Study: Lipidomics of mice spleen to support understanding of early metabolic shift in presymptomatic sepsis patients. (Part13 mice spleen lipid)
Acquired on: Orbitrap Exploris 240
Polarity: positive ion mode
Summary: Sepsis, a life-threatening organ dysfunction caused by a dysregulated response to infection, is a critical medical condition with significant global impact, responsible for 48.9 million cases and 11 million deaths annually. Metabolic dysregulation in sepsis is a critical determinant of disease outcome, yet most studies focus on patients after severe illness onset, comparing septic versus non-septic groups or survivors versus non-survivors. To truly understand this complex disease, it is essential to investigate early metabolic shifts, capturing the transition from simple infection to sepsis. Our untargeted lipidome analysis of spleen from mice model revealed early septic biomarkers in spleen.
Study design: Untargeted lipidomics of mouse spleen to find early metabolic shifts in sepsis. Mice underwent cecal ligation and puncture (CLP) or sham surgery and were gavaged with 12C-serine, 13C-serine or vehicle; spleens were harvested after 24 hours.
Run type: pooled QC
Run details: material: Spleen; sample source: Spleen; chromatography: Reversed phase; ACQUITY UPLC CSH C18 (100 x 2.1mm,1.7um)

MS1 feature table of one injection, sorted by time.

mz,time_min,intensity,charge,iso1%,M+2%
557.152,4.87,7.3e5,-,-,-
628.195,4.88,4.2e6,-,-,-
751.619,4.88,2.5e6,1,49,-
573.126,4.88,2.0e6,-,-,-
838.559,4.88,1.9e6,1,40,-
376.313,4.88,1.6e6,-,-,-
615.161,4.88,8.9e5,-,-,-
448.118,4.89,8.8e5,-,-,-
852.233,4.89,6.3e5,-,-,-
630.194,4.90,1.4e6,-,-,-
853.231,4.90,6.4e5,-,-,-
580.228,4.90,6.1e5,-,-,-
819.243,4.91,1.4e6,-,-,-
632.192,4.92,4.8e5,-,-,-
788.196,4.94,1.1e6,-,-,-
758.276,4.94,8.1e5,1,63,47
608.465,4.94,4.9e5,-,-,-
790.211,4.95,6.6e6,1,66,53
783.109,4.95,3.4e6,1,66,66
804.227,4.95,1.6e6,1,80,61
789.197,4.95,9.8e5,-,-,-
668.177,4.95,8.6e5,-,-,-
802.162,4.96,1.3e6,1,77,49
864.575,4.96,9.6e5,1,60,24
732.244,4.96,5.4e5,1,46,-
554.175,4.97,1.2e6,-,-,-
707.169,4.97,5.1e5,-,-,-
752.546,4.98,9.7e5,1,53,-
696.484,4.98,7.7e5,1,68,-
430.653,4.98,6.0e5,3,110,-
645.476,4.99,1.2e6,2,79,-
730.245,4.99,9.5e5,1,74,-
595.136,4.99,7.7e5,1,48,37
503.108,5.02,5.5e6,1,45,31
624.255,5.02,1.8e6,1,63,35
686.182,5.02,1.3e6,1,68,53
579.196,5.02,7.7e5,1,49,31
555.176,5.03,5.1e5,-,-,-
864.232,5.04,1.5e6,-,-,-
744.174,5.04,4.9e5,-,-,-
865.233,5.06,1.4e6,1,76,53
878.570,5.06,1.3e6,1,52,22
818.243,5.07,2.9e6,1,83,70
656.190,5.07,1.8e6,1,53,41
596.223,5.07,1.6e6,1,49,33
896.167,5.07,7.4e5,1,86,80
940.227,5.09,9.8e5,1,70,70
912.197,5.10,2.5e6,1,84,75
804.554,5.10,1.2e6,-,-,-
1000.195,5.10,7.8e5,1,81,-
968.259,5.10,7.0e5,1,92,79
850.177,5.10,6.9e5,1,76,72
566.212,5.11,3.7e6,1,46,35
972.164,5.12,3.8e6,1,96,86
822.146,5.12,3.4e6,-,-,-
823.147,5.12,3.0e6,1,81,44
1028.227,5.12,1.2e6,1,100,87
878.203,5.12,8.9e5,1,80,72
819.172,5.12,4.7e5,1,73,58
852.230,5.13,8.2e5,1,80,68
429.373,5.13,8.2e5,1,36,-
840.575,5.14,1.4e6,1,54,19
700.253,5.14,1.1e6,1,62,44
672.218,5.15,1.4e6,1,58,44
728.284,5.15,7.1e5,-,-,-
655.195,5.15,6.7e5,-,-,-
729.285,5.15,5.4e5,1,66,32
595.137,5.16,3.6e6,1,55,40
814.559,5.16,1.8e6,1,52,13
517.159,5.16,7.6e5,-,-,-
797.533,5.16,5.4e5,1,42,-
535.170,5.18,4.7e6,1,50,33
552.197,5.18,2.7e6,1,49,23
854.210,5.18,6.8e5,1,83,68
577.217,5.18,4.7e5,-,-,-
778.538,5.19,7.7e5,1,51,-
672.454,5.19,7.0e5,1,49,15
983.313,5.19,6.5e5,1,90,40
910.274,5.19,6.2e5,1,78,49
982.312,5.20,6.2e5,-,-,-
926.249,5.21,5.2e6,1,84,74
650.470,5.24,5.9e5,-,-,-
678.507,5.25,5.8e5,1,39,-
714.214,5.26,1.2e6,1,67,48
707.112,5.26,8.2e5,1,66,59
738.304,5.28,1.5e6,1,69,50
667.177,5.28,7.8e5,-,-,-
780.553,5.30,1.6e6,1,51,15
776.198,5.30,1.5e6,1,58,-
745.154,5.31,4.1e6,1,74,62
829.106,5.31,6.1e5,1,62,50
673.168,5.32,1.9e6,-,-,-
822.146,5.32,7.4e5,1,66,49
668.177,5.32,5.3e5,-,-,-
788.196,5.33,2.3e6,1,70,-
674.166,5.33,1.6e6,1,45,17
701.559,5.34,2.6e6,1,41,13
462.147,5.34,1.9e6,1,44,22
612.200,5.35,4.6e6,1,57,44
790.559,5.35,2.6e6,1,44,-
